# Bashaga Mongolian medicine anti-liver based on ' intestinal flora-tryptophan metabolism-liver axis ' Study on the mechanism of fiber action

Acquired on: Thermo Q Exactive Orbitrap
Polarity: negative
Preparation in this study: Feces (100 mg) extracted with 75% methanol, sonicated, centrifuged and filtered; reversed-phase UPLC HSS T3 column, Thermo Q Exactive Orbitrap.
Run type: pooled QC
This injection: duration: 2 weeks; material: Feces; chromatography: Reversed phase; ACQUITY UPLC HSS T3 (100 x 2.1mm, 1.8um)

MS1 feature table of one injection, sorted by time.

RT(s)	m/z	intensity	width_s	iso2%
114	207.8317	2.7e4	22	-
114	319.9337	2.7e4	15	-
114	126.0185	2.6e4	24	-
114	263.8768	2.6e4	20	-
114	230.8746	2.5e4	20	-
114	178.8833	2.5e4	30	-
114	120.8977	2.4e4	39	-
116	251.8458	3.8e5	28	-
116	146.0449	3.0e5	17	-
116	483.1357	3.0e5	13	-
116	103.9190	2.3e5	52	-
116	146.9650	2.2e5	33	-
116	195.9055	2.1e5	33	-
116	276.8678	2.0e5	30	-
116	191.9456	1.4e5	41	-
116	207.9182	1.4e5	35	-
116	225.9263	1.3e5	28	-
116	102.9475	1.1e5	35	-
116	127.8691	1.1e5	28	-
116	232.8585	1.1e5	24	-
116	173.9254	1.0e5	35	-
116	163.9279	9.3e4	37	-
116	180.8303	8.1e4	26	-
116	206.8604	7.3e4	24	-
116	253.8428	7.0e4	26	-
116	362.8756	6.4e4	33	-
116	161.8489	6.0e4	24	-
116	129.9353	5.8e4	37	-
116	163.8461	5.6e4	24	-
116	225.8970	5.6e4	30	-
116	220.8342	5.4e4	26	-
116	241.9112	4.9e4	24	-
116	269.9066	4.8e4	24	-
116	136.9087	4.7e4	28	-
116	309.8566	4.5e4	24	-
116	163.9127	4.5e4	33	-
116	211.9461	4.4e4	26	-
116	272.9078	4.3e4	11	-
116	326.8464	3.6e4	24	-
116	291.8838	3.6e4	24	-
116	119.9064	3.5e4	28	-
116	144.9423	3.3e4	26	-
116	165.9081	3.0e4	20	-
116	181.8382	3.0e4	22	-
116	286.8966	2.9e4	20	-
116	290.8538	2.7e4	22	-
116	173.8624	2.6e4	15	-
116	583.0604	2.5e4	9	-
116	303.8868	2.5e4	17	-
116	297.7333	2.4e4	17	-
119	122.8930	4.1e5	50	-
119	161.9127	3.3e5	28	-
119	226.8237	3.2e5	30	-
119	176.8362	3.0e5	30	-
119	178.8333	2.8e5	30	-
119	216.8533	2.4e5	50	-
119	240.9019	1.4e5	28	-
119	201.8015	1.2e5	30	-
119	217.0826	1.2e5	13	-
119	234.8557	8.3e4	24	-
119	159.8592	7.8e4	28	-
119	260.9942	7.1e4	15	-
119	104.9268	6.6e4	45	-
119	270.9106	6.5e4	15	-
119	205.8525	6.3e4	24	-
119	199.8505	6.1e4	48	-
119	123.9009	5.5e4	30	-
119	149.9122	4.4e4	45	-
119	182.9186	4.0e4	26	-
119	156.8939	3.9e4	45	-
119	423.0235	3.8e4	35	-
119	314.9686	3.8e4	22	-
119	304.9840	3.5e4	13	-
119	247.8534	3.3e4	15	-
119	378.9293	3.2e4	9	-
119	164.9264	3.1e4	22	-
119	280.9925	2.9e4	9	-
119	152.8940	2.8e4	9	-
119	233.8433	2.8e4	22	-
119	134.8957	2.7e4	20	-
119	218.0118	2.6e4	13	-
119	303.0050	2.6e4	13	-
119	186.8554	2.5e4	15	-
119	299.9782	2.4e4	13	-
121	172.0607	2.3e5	26	-
121	262.0020	2.3e5	17	-
121	322.1145	1.9e5	28	-
121	124.8901	1.3e5	33	-
121	278.9922	8.5e4	15	-
121	297.9826	6.1e4	13	-
121	215.9962	5.7e4	13	-
121	188.9121	4.7e4	43	-
121	106.9425	3.8e4	41	-
121	315.9216	3.7e4	11	-
121	155.0089	3.4e4	13	-
121	240.9363	3.2e4	11	-
121	217.9964	3.1e4	13	-
121	277.9843	3.1e4	13	-
121	200.8582	3.0e4	24	-
121	198.9935	2.9e4	9	-
123	180.9180	4.0e4	45	-
123	162.9129	3.8e4	41	-
123	264.0024	3.5e4	13	-
123	466.0048	3.4e4	45	-
125	182.0451	5.6e4	13	-
125	289.9368	4.6e4	11	-
125	323.0288	3.5e4	26	-
125	151.0061	3.4e4	13	-
125	201.9055	3.1e4	43	-
125	344.8650	3.1e4	24	-
127	227.9365	5.1e5	9	-
127	188.0016	4.6e5	9	-
127	236.0232	4.5e5	11	-
127	101.0231	3.2e5	11	-
127	665.2146	3.0e5	13	-
127	233.9722	3.0e5	6	-
127	139.0503	2.2e5	11	-
127	184.0721	2.1e5	11	-
127	209.0121	2.1e5	11	-
127	224.0231	2.1e5	11	-
127	244.9392	2.1e5	11	-
127	231.0985	2.1e5	11	-
127	476.1259	2.0e5	11	-
127	519.1567	1.9e5	17	-
127	140.0819	1.8e5	11	-
127	459.1361	1.8e5	11	-
127	536.1470	1.8e5	13	-
127	200.9490	1.6e5	11	-
127	208.0280	1.5e5	11	-
127	244.0462	1.4e5	15	-
127	242.0781	1.4e5	11	-
127	197.0423	1.4e5	8	-
127	163.0603	1.2e5	24	-
127	158.0450	1.2e5	13	-
127	458.0612	1.1e5	11	-
127	728.2105	1.1e5	13	-
127	499.0401	1.1e5	8	-
127	204.0872	1.1e5	13	-
127	222.9915	1.1e5	13	-
127	711.2198	1.0e5	24	-
127	371.1198	9.5e4	13	-
127	462.1106	9.3e4	15	-
127	266.0706	9.1e4	9	-
127	261.9293	8.8e4	11	-
127	314.0554	8.5e4	8	-
127	200.9969	8.3e4	9	-
127	269.8793	8.3e4	11	-
127	649.1826	8.2e4	9	-
127	163.0062	8.0e4	9	-
127	589.1623	7.6e4	9	-
127	178.0172	7.4e4	11	-
127	163.0241	7.2e4	9	-
127	283.9981	7.2e4	9	-
127	234.0074	6.9e4	13	-
127	267.0182	6.8e4	11	-
127	285.9424	6.4e4	11	-
127	388.1100	6.1e4	8	-
127	263.0345	6.1e4	11	-
127	591.0877	5.7e4	15	-
127	306.0498	5.6e4	15	-
127	166.9953	5.5e4	9	-
127	261.9418	5.3e4	13	-
127	278.1246	5.3e4	11	-
127	228.9670	5.0e4	17	-
127	333.1307	4.6e4	17	-
127	219.0506	4.4e4	11	-
127	124.0063	4.4e4	11	-
127	170.0451	4.3e4	24	-
127	171.0767	4.2e4	9	-
127	231.8946	4.1e4	43	-
127	116.0342	4.0e4	26	-
127	361.1254	3.9e4	11	-
127	229.9915	3.9e4	9	-
127	783.1495	3.8e4	15	-
127	243.0986	3.7e4	13	-
127	333.0955	3.6e4	9	-
127	349.1618	3.3e4	13	-
127	245.9568	2.8e4	9	-
127	268.0499	2.7e4	17	-
129	150.0412	4.6e5	8	-
129	149.0446	3.6e5	11	-
129	153.0296	2.3e5	11	-
129	217.1190	1.8e5	11	-
129	288.1203	1.7e5	15	-
129	251.0772	1.6e5	13	-
129	187.1082	1.6e5	13	-
129	603.1780	1.5e5	15	-
129	473.1514	1.5e5	13	-
129	228.0987	1.4e5	8	-
129	593.1936	1.4e5	9	-
129	305.1356	1.4e5	11	-
129	413.1303	1.3e5	11	-
129	262.1297	1.3e5	13	-
129	827.2673	1.0e5	11	-
129	198.0878	1.0e5	11	-
129	309.0400	1.0e5	9	-
129	306.1131	9.6e4	8	-
129	563.1831	8.7e4	9	-
129	357.0502	8.7e4	8	-
129	250.0391	8.6e4	13	-
129	287.9575	8.4e4	6	-
129	339.0939	8.3e4	15	-
129	201.0875	7.1e4	8	-
129	218.1031	6.7e4	13	-
129	125.0233	6.4e4	13	-
129	172.0971	6.1e4	13	-
129	264.1455	6.1e4	8	-
129	174.0764	5.3e4	15	-
129	387.9847	5.2e4	9	-
129	318.1305	5.0e4	9	-
129	615.1779	4.8e4	13	-
129	250.0026	4.6e4	19	-
129	509.1279	4.5e4	15	-
129	415.1465	4.4e4	11	-
129	171.0291	4.3e4	11	-
129	233.0125	3.7e4	11	-
129	239.0229	3.6e4	17	-
129	621.1880	3.5e4	15	-
129	266.0341	3.3e4	11	-
129	294.0845	3.3e4	9	-
129	159.0290	3.1e4	24	-
129	202.0716	2.8e4	19	-
129	603.0858	2.8e4	15	-
132	231.9674	4.8e5	9	-
132	231.9312	3.9e5	15	-
132	188.9486	2.5e5	11	-
132	173.9618	1.8e5	9	-
132	155.9510	1.7e5	9	-
132	229.9521	1.5e5	9	-
132	218.9820	1.5e5	11	-
132	233.9468	1.5e5	11	-
132	187.9411	1.4e5	64	-
132	213.8888	1.2e5	13	-
132	144.9584	1.1e5	11	-
132	215.8860	1.1e5	13	-
132	305.0812	9.2e4	9	-
132	207.9389	8.5e4	11	-
132	259.8718	8.5e4	11	-
132	205.9391	8.4e4	9	-
132	178.9196	7.6e4	11	-
132	235.9723	7.2e4	11	-
132	320.0447	6.6e4	11	-
132	172.9537	6.0e4	13	-
132	346.0560	5.2e4	9	-
132	211.0278	5.1e4	11	-
132	250.9370	4.1e4	9	-
132	185.9618	3.9e4	9	-
132	319.1146	3.8e4	13	-
132	262.8513	2.9e4	37	-
134	280.1039	1.6e5	11	-
134	205.0284	1.1e5	11	-
134	190.0715	7.5e4	13	-
134	334.0350	5.2e4	13	-
134	336.9929	5.1e4	9	-
134	361.9950	4.6e4	9	-
134	270.9355	4.3e4	9	-
134	296.0888	3.7e4	13	-
134	209.9349	3.3e4	9	-
134	288.8747	3.2e4	9	-
136	148.0428	2.4e5	11	-
136	275.1251	2.4e5	13	-
136	293.9744	1.5e5	11	-
136	273.9662	8.7e4	11	-
136	206.0123	8.0e4	15	-
136	143.0452	6.4e4	11	-
136	310.9644	5.6e4	11	-
136	233.9527	5.5e4	9	-
136	331.9161	4.5e4	15	-
136	223.9369	4.2e4	11	-
136	116.9240	3.4e4	13	-
136	297.9362	3.2e4	7	-
138	137.0346	3.3e5	11	-
138	221.9496	3.0e5	9	-
138	240.9238	1.4e5	9	-
138	175.0604	1.0e5	13	-
138	284.9579	9.9e4	11	-
138	295.9392	8.7e4	13	-
138	267.9551	8.0e4	9	-
138	511.1783	7.3e4	13	-
138	312.9530	6.9e4	11	-
138	185.0561	6.3e4	21	-
138	292.9666	5.3e4	9	-
138	306.9761	4.3e4	11	-
138	213.8826	2.9e4	9	-
138	178.9770	2.6e4	11	-
138	348.8591	2.5e4	11	-
140	251.8458	3.1e5	9	-
140	226.8236	2.0e5	11	-
140	209.9486	1.4e5	11	-
140	272.0890	1.4e5	13	-
140	282.8664	1.3e5	9	-
140	225.9263	1.2e5	11	-
140	284.8635	1.2e5	9	-
140	303.9358	6.7e4	9	-
140	239.9030	6.1e4	13	-
140	177.8440	4.7e4	9	-
140	117.9179	3.6e4	45	-
140	196.9259	3.5e4	9	-
140	205.8525	3.4e4	9	-
140	219.8450	3.2e4	9	-
140	178.9151	3.2e4	9	-
140	220.8342	3.1e4	9	-
140	229.9156	2.7e4	11	-
140	207.8317	2.5e4	11	-
142	249.8488	4.6e5	9	-
142	144.9224	2.3e5	54	-
142	276.8678	2.0e5	9	-
142	178.8332	1.9e5	13	-
142	252.9163	1.8e5	13	-
142	261.8511	1.8e5	13	-
142	307.8560	1.6e5	13	-
142	207.8362	1.5e5	9	-
142	205.8392	1.5e5	9	-
142	224.9210	1.2e5	11	-
142	247.8924	1.2e5	9	-
142	146.9224	1.1e5	17	-
142	232.8585	1.1e5	9	-
142	216.8808	1.0e5	11	-
142	352.8540	1.0e5	13	-
142	240.9020	1.0e5	11	-
142	145.9298	8.8e4	49	-
142	231.8824	8.5e4	9	-
142	204.8632	7.6e4	9	-
142	234.8555	7.6e4	9	-
142	203.8554	7.5e4	9	-
142	278.8531	7.5e4	11	-
142	162.8926	6.6e4	50	-
142	209.8334	6.6e4	7	-
142	324.8462	6.4e4	9	-
142	225.8970	6.3e4	9	-
142	218.8760	6.2e4	11	-
142	262.8584	6.1e4	13	-
142	309.8563	5.8e4	9	-
142	253.8429	5.7e4	9	-
142	269.9067	5.3e4	9	-
142	180.8303	5.1e4	11	-
142	217.8605	4.9e4	9	-
142	278.8410	4.9e4	9	-
142	159.8930	4.9e4	45	-
142	187.8499	4.4e4	43	-
142	206.8603	4.3e4	9	-
142	244.8967	4.3e4	9	-
142	137.8908	4.0e4	43	-
142	136.9087	3.1e4	9	-
142	183.9125	3.1e4	11	-
142	263.8663	3.0e4	9	-
142	164.8946	2.9e4	11	-
142	246.8640	2.8e4	11	-
142	174.8630	2.6e4	9	-
142	173.8705	2.6e4	9	-
144	116.9198	1.3e5	113	-
147	147.0289	4.6e5	13	-
147	326.0917	4.1e5	10	-
147	665.2149	3.0e5	10	-
147	545.1726	2.5e5	10	-
147	591.1781	2.4e5	10	-
147	635.2042	1.9e5	10	-
147	234.9562	1.9e5	6	-
147	603.1778	1.9e5	10	-
147	681.2092	1.8e5	13	-
147	677.2139	1.8e5	8	-
147	171.9097	1.8e5	47	-
147	519.1570	1.8e5	10	-
147	608.1682	1.6e5	8	-
147	217.0173	1.5e5	19	-
147	129.0182	1.5e5	15	-
147	711.2202	1.5e5	13	-
147	341.1090	1.4e5	12	-
147	296.0810	1.3e5	8	-
147	536.1475	1.3e5	6	-
147	809.2554	1.3e5	8	-
147	563.1835	1.3e5	8	-
147	358.1622	1.1e5	10	-
147	418.1206	1.1e5	8	-
147	797.2560	1.1e5	8	-
147	698.1992	1.0e5	10	-
147	247.0282	1.0e5	27	-
147	243.9919	5.7e4	8	-
147	391.1363	4.6e4	19	-
149	200.0559	4.7e5	14	-
149	186.0401	4.1e5	10	-
149	399.1146	3.9e5	8	-
149	320.0989	3.4e5	10	-
149	260.1141	3.4e5	8	-
149	152.0222	3.2e5	8	-
149	361.1256	3.0e5	8	-
149	390.0138	3.0e5	8	-
149	473.1515	2.7e5	10	-
149	232.0824	2.6e5	17	-
149	108.0191	2.4e5	8	-
149	561.1676	2.3e5	8	-
149	301.1042	2.2e5	12	-
149	723.2201	2.1e5	10	-
149	222.0440	2.1e5	8	-
149	320.0446	2.0e5	10	-
149	236.0233	2.0e5	15	-
149	260.0776	1.9e5	15	-
149	296.9566	1.8e5	6	-
149	321.0490	1.8e5	8	-
149	291.0183	1.7e5	12	-
